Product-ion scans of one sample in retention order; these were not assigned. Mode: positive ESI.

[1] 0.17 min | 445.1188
429.0878 100
343.1616 16
341.3439 55
262.7352 14
192.8861 16
192.8325 15
192.8016 13
143.0246 17
129.0030 13
128.9602 12

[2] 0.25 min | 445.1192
429.0879 100
343.1561 15
341.3814 49
262.7298 15
192.9131 14
192.8075 16
192.7698 15
143.0308 16
129.0774 16
128.9995 19

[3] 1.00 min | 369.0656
341.3504 5
256.0072 100
249.1067 24
142.9475 7
136.0476 19

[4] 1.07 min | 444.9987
429.0878 9
343.1526 5
341.3456 15
262.7280 6
252.9716 100
192.9023 4
192.8241 5
143.0326 6
129.0693 4
128.9544 5

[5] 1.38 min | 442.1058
343.1667 9
341.3547 27
327.0810 7
321.9758 17
309.0698 13
285.0690 100
192.8210 10
191.7768 10
143.0400 10
129.0200 10

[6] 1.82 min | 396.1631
378.1382 32
343.1526 13
341.3484 53
283.1033 100
262.7308 14
192.8045 16
192.7744 14
151.0609 69
143.0331 18
129.0096 15

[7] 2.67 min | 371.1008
355.0688 100
343.1790 8
341.3343 16
341.2941 18
262.7460 9
192.8436 8
192.8173 9
191.7739 9
143.0386 10
129.0119 8

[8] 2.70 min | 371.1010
355.0689 100
343.1568 8
341.2953 30
318.7916 8
307.6769 8
192.8610 9
192.7877 8
143.0323 11
129.0580 7
128.9826 9

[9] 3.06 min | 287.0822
262.7381 7
192.8168 5
192.7885 5
191.7722 8
184.0420 18
177.0669 100
143.0376 9
129.0035 7
128.9869 5
128.9387 6

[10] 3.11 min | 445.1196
429.0874 100
343.1624 11
341.2969 35
262.7349 10
192.8521 11
192.7741 14
191.7730 12
143.0377 11
129.0374 10
128.9203 9

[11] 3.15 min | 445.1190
429.0875 100
357.0533 25
343.1606 9
341.3025 42
341.0153 9
262.7331 10
192.8257 10
143.0310 18
129.0313 10
128.9859 9

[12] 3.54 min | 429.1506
385.1596 30
359.0280 57
341.3254 41
341.0171 75
318.9213 40
262.7242 12
253.0677 100
208.9516 16
191.7686 14
128.9446 12

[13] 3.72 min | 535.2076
467.0896 5
341.3561 6
341.3149 4
210.1282 100
209.1228 3
193.1015 11
192.0956 25
191.0891 8

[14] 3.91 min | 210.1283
193.1012 48
192.0949 100
192.0731 17
191.0893 27
54.0046 18
54.0016 28
53.9928 22
53.9901 25
53.9847 18
53.9816 24

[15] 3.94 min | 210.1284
193.1012 59
192.0948 100
191.0893 26
54.0108 22
54.0069 30
54.0027 33
53.9983 26
53.9876 35
53.9791 23
53.9767 29

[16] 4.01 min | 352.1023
341.3576 27
282.1598 9
262.7289 8
192.8099 7
191.7682 7
176.0701 100
129.0719 7
129.0166 9
128.9771 7
128.9606 7

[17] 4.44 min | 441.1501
423.1388 100
406.1151 7
343.1491 6
341.3429 26
262.7239 7
192.8855 7
192.8083 7
192.7715 7
143.0318 8
129.0007 7

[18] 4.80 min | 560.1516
467.0639 29
381.0923 100
343.1505 13
341.3639 31
341.3239 25
283.6847 26
192.9022 11
192.8253 13
192.7672 13
143.0324 15

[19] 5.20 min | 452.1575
417.1203 38
341.4062 10
341.3492 21
331.1266 13
276.1227 9
262.7379 9
241.0888 100
193.0853 84
192.8296 9
143.0311 10

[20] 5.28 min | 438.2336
394.2438 100
343.1706 10
341.3438 33
262.1062 10
192.9121 10
192.7974 12
143.0290 13
129.0728 10
129.0031 10
128.9624 10

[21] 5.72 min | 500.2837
467.0858 14
341.3226 23
341.2789 7
320.2214 10
303.1949 52
285.1845 100
262.7361 8
239.1776 7
143.0349 8
129.0101 8

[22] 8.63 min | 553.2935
467.0725 31
424.2513 67
392.2785 51
376.2474 100
341.4024 44
331.1898 77
229.1590 28
201.1631 54
191.7881 17
187.1479 19

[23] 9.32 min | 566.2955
467.0747 8
390.2579 3
345.2053 100
343.1554 4
341.4151 14
299.1995 10
262.7298 4
192.8636 4
192.7890 4

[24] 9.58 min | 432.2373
387.1802 100
343.1532 15
341.3757 51
307.6743 12
262.7278 16
192.8139 11
143.0325 23
129.0066 14
128.9530 14
128.9102 13

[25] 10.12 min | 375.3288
343.1553 4
313.2365 100
262.7296 4
211.2052 23
192.8713 3
191.7760 4
143.0394 4
129.0450 3

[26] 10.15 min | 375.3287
343.1480 4
341.4012 14
313.2367 100
262.7232 5
211.2052 24
192.7768 5
143.0316 6
129.0540 5
129.0201 4
128.9385 4

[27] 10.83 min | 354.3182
343.1584 13
341.4242 54
331.3025 100
313.2911 35
274.1436 41
192.8717 15
192.7936 17
191.7759 18
143.0405 17
128.9981 16

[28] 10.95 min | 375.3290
343.1689 12
341.3934 39
313.2366 100
262.7377 10
211.2059 21
192.8359 13
191.7682 16
143.0342 11
129.0832 13
128.9962 10

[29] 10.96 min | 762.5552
745.5295 100
683.9371 13
672.6033 31
572.1503 36
474.9537 12
467.0870 32
343.1668 19
341.4063 48
341.3084 11
262.7377 12

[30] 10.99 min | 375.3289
343.1511 9
341.3687 32
313.2366 100
211.2056 22
192.8471 11
192.7997 11
192.7908 11
143.0391 12
129.0963 9
129.0228 12

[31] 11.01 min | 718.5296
701.5021 100
672.5728 33
572.1428 34
467.0699 26
341.3784 45
262.7265 15
192.9677 14
192.8271 19
192.7996 15
191.7724 16

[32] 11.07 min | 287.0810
262.7304 15
192.8600 13
192.8187 15
192.7708 12
191.7738 16
177.0670 100
143.0387 17
129.0773 12
129.0427 15
129.0010 16

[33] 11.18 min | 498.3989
481.3725 100
480.7411 12
467.0829 9
353.1989 9
192.8657 4
192.8226 5
173.0677 7
143.0311 5
129.1061 5
129.0527 6

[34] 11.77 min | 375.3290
343.1618 14
341.4079 52
313.2366 100
262.7356 15
211.2054 19
192.9566 14
192.8800 17
192.7673 14
143.0241 18
129.0573 15

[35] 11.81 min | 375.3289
353.2025 12
343.1716 11
341.4248 39
313.2367 100
211.2049 24
192.8910 14
192.7778 15
191.7682 19
143.0334 13
129.1154 11

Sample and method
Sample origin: Homo sapiens
Instrument: LTQ Orbitrap
Treatment: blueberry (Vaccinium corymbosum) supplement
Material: urine
Time: 48 h
Method: positive ionization, DDA, LTQ Orbitrap
Data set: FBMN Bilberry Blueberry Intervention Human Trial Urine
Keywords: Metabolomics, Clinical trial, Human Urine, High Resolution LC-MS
